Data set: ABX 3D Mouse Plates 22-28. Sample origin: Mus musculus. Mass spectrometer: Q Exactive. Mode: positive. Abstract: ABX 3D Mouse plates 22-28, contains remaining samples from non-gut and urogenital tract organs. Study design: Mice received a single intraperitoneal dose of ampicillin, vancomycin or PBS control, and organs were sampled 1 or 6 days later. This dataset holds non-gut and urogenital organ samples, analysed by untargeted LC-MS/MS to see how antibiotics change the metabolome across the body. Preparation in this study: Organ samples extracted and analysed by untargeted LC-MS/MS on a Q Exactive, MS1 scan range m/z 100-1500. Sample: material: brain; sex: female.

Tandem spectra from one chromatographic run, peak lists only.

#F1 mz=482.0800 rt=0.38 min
[188.0226, 100] [306.0502, 93] [350.0423, 35] [170.0123, 34] [193.0025, 29] [206.0334, 27] [247.0137, 21] [246.0285, 8] [211.0138, 8] [260.0451, 7] [291.0038, 7] [288.0389, 5] [265.0229, 5] [126.0551, 5] [235.0131, 4] [382.1353, 4] [460.5455, 4] [273.8882, 4]

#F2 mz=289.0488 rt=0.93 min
[261.0539, 100] [279.0634, 29] [90.9765, 13] [165.8858, 6] [56.9652, 6] [139.0551, 5]

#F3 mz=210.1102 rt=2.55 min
[210.1107, 100] [84.9596, 26] [186.9648, 25] [200.9182, 8] [93.8837, 6] [140.8268, 6] [93.9445, 6]

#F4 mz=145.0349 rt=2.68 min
[122.0190, 100] [121.9660, 12] [84.9596, 11] [97.0075, 6] [104.0085, 3]

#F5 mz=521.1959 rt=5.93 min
[184.0731, 100] [367.1940, 31] [503.1878, 20] [86.0963, 17] [210.9675, 7] [228.9767, 6] [154.9416, 4] [123.8641, 4] [352.4107, 4] [337.2741, 4] [185.0753, 4] [352.9327, 3] [111.1409, 3]

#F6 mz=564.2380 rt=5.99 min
[503.1862, 100] [367.1935, 35] [210.9678, 12] [154.9420, 12] [228.9781, 12] [172.9516, 10] [504.1863, 7] [152.8302, 7] [341.7672, 6] [194.0346, 6] [445.1908, 6] [111.0038, 5] [322.2278, 5]

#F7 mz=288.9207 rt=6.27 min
[90.9766, 100] [220.9345, 22] [157.5374, 10] [93.5021, 5] [138.5296, 5] [75.1725, 4] [64.1449, 4]

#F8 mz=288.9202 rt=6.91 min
[90.9766, 100] [220.9356, 25] [171.0138, 14] [83.2480, 6] [95.7447, 6] [65.8581, 6] [69.3283, 5] [54.2540, 5] [57.3566, 5]

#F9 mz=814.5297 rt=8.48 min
[184.0729, 100] [86.0964, 18] [120.9660, 16] [164.0084, 15] [341.3032, 5] [542.9287, 4] [564.7463, 4] [674.3986, 4] [69.8819, 4] [409.2431, 4] [154.1422, 4] [85.1115, 4] [437.9474, 4]

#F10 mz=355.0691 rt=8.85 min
[91.0572, 100] [285.0095, 53] [73.0470, 45] [355.0694, 43] [95.0159, 28] [103.0752, 13] [75.0263, 11] [117.0729, 11] [331.3028, 10] [313.2912, 9] [268.9775, 9] [131.0883, 9] [61.0110, 8] [93.0366, 7] [79.0209, 7] [77.0053, 7] [215.8416, 6] [199.9562, 6]

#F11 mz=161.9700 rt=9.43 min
[109.0992, 100] [84.0980, 100]

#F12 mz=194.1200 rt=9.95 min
[194.1169, 100] [135.0439, 62] [58.0655, 27] [156.8902, 5] [56.9948, 5]

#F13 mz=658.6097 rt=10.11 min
[658.6090, 100] [439.7032, 7] [95.0103, 6] [299.0851, 6] [78.0978, 6] [100.0645, 6] [61.0729, 6] [371.7150, 6] [103.9943, 6]

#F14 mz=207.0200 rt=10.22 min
[115.9639, 100] [133.9743, 26] [184.0013, 11] [116.9715, 6] [165.9911, 5] [156.9902, 4]

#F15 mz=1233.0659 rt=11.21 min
[588.5321, 100] [667.5282, 33] [999.8133, 11] [1124.6693, 10] [1078.5104, 10] [828.3758, 10] [914.6631, 9] [498.1928, 9] [543.7648, 8] [184.0433, 8] [781.1362, 8] [102.0074, 8] [109.1360, 7]

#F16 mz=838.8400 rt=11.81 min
[226.9511, 100] [90.9765, 47] [158.9638, 45] [294.9381, 7] [362.9257, 7] [300.3531, 6] [222.1180, 5] [410.7614, 5] [111.9894, 4] [55.9904, 3]
